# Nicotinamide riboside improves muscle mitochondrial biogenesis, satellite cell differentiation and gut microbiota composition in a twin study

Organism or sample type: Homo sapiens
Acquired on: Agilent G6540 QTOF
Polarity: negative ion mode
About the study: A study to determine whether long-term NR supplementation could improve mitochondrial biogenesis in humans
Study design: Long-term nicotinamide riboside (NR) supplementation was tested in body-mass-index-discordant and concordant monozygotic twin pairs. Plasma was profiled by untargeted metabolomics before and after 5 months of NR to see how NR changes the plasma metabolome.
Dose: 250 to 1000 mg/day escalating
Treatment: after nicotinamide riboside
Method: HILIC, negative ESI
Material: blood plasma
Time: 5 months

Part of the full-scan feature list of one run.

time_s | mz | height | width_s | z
488 | 426.986 | 8.4e2 | 6 | -
489 | 402.998 | 8.8e2 | 5 | -
489 | 256.986 | 8.6e2 | 13 | -
491 | 458.991 | 1.0e3 | 13 | -
491 | 390.997 | 9.9e2 | 70 | -
491 | 226.995 | 7.8e2 | 10 | -
493 | 502.997 | 9.1e2 | 6 | -
493 | 350.987 | 8.3e2 | 5 | -
493 | 244.991 | 8.3e2 | 4 | -
493 | 505.000 | 7.7e2 | 24 | -
494 | 374.991 | 8.9e2 | 17 | -
495 | 307.000 | 8.0e2 | 6 | -
496 | 438.996 | 7.7e2 | 11 | -
497 | 264.992 | 1.2e3 | 46 | -
498 | 324.993 | 8.6e2 | 23 | -
498 | 550.999 | 8.5e2 | 17 | -
498 | 160.842 | 7.7e2 | 17 | -
499 | 268.988 | 7.9e2 | 9 | -
500 | 226.995 | 8.1e2 | 6 | -
501 | 373.001 | 9.8e2 | 5 | -
501 | 356.997 | 1.0e3 | 20 | -
501 | 620.995 | 8.2e2 | 10 | -
502 | 490.997 | 1.0e3 | 6 | -
502 | 376.986 | 9.8e2 | 13 | -
503 | 522.997 | 7.7e2 | 17 | -
504 | 414.997 | 8.3e2 | 10 | -
504 | 306.998 | 9.9e2 | 5 | -
504 | 406.997 | 9.0e2 | 13 | -
504 | 432.995 | 8.6e2 | 25 | -
505 | 575.000 | 8.1e2 | 26 | -
505 | 400.996 | 8.1e2 | 12 | -
505 | 582.997 | 8.0e2 | 16 | -
505 | 322.999 | 8.0e2 | 2 | -
507 | 496.992 | 8.3e2 | 8 | -
507 | 118.993 | 7.9e2 | 6 | -
508 | 374.988 | 1.1e3 | 10 | -
508 | 500.997 | 8.2e2 | 13 | -
509 | 498.994 | 9.1e2 | 12 | -
510 | 454.999 | 7.8e2 | 12 | -
510 | 488.990 | 9.2e2 | 7 | -
511 | 452.997 | 1.0e3 | 33 | -
512 | 597.005 | 9.1e2 | 6 | -
512 | 442.993 | 9.1e2 | 16 | -
512 | 587.000 | 9.0e2 | 29 | -
513 | 438.999 | 8.1e2 | 5 | -
515 | 416.995 | 7.9e2 | 18 | -
516 | 667.006 | 8.5e2 | 10 | -
517 | 384.994 | 7.9e2 | 20 | -
518 | 374.993 | 1.1e3 | 13 | -
518 | 426.987 | 8.4e2 | 17 | -
519 | 336.992 | 8.0e2 | 23 | -
520 | 453.001 | 7.8e2 | 4 | -
520 | 338.992 | 9.9e2 | 9 | -
520 | 318.985 | 9.8e2 | 28 | -
520 | 376.986 | 8.1e2 | 6 | -
520 | 292.985 | 8.0e2 | 6 | -
520 | 450.996 | 7.7e2 | 8 | -
521 | 350.990 | 9.0e2 | 17 | -
521 | 432.996 | 8.6e2 | 11 | -
521 | 564.998 | 8.6e2 | 15 | -
521 | 376.991 | 7.8e2 | 19 | -
521 | 665.008 | 7.8e2 | 18 | -
522 | 262.994 | 7.7e2 | 7 | -
523 | 324.994 | 8.5e2 | 4 | -
523 | 228.993 | 9.5e2 | 5 | -
524 | 505.000 | 8.2e2 | 19 | -
525 | 300.993 | 8.7e2 | 26 | -
526 | 296.997 | 7.9e2 | 13 | -
526 | 420.997 | 8.4e2 | 40 | -
526 | 307.000 | 8.3e2 | 7 | -
527 | 654.999 | 8.3e2 | 17 | -
527 | 500.994 | 7.8e2 | 6 | -
529 | 338.992 | 9.0e2 | 6 | -
529 | 308.996 | 9.8e2 | 9 | -
529 | 218.989 | 9.6e2 | 9 | -
529 | 294.986 | 8.6e2 | 5 | -
529 | 590.998 | 7.8e2 | 9 | -
531 | 244.987 | 8.9e2 | 9 | -
531 | 226.995 | 8.1e2 | 8 | -
531 | 434.994 | 7.9e2 | 21 | -
531 | 516.994 | 7.7e2 | 20 | -
532 | 564.996 | 8.4e2 | 3 | -
532 | 423.001 | 1.1e3 | 18 | -
532 | 490.997 | 7.8e2 | 14 | -
533 | 454.996 | 9.0e2 | 21 | -
533 | 436.991 | 8.2e2 | 10 | -
534 | 396.992 | 8.3e2 | 10 | -
535 | 244.986 | 9.3e2 | 5 | -
535 | 342.987 | 7.8e2 | 6 | -
536 | 344.982 | 8.0e2 | 7 | -
538 | 350.994 | 9.3e2 | 9 | -
538 | 562.997 | 8.5e2 | 23 | -
539 | 304.989 | 9.1e2 | 17 | -
539 | 418.994 | 8.8e2 | 22 | -
540 | 468.996 | 8.6e2 | 15 | -
540 | 280.991 | 8.4e2 | 4 | -
540 | 522.996 | 8.3e2 | 18 | -
540 | 314.991 | 1.2e3 | 28 | -
540 | 380.996 | 8.3e2 | 6 | -
540 | 398.998 | 8.2e2 | 18 | -
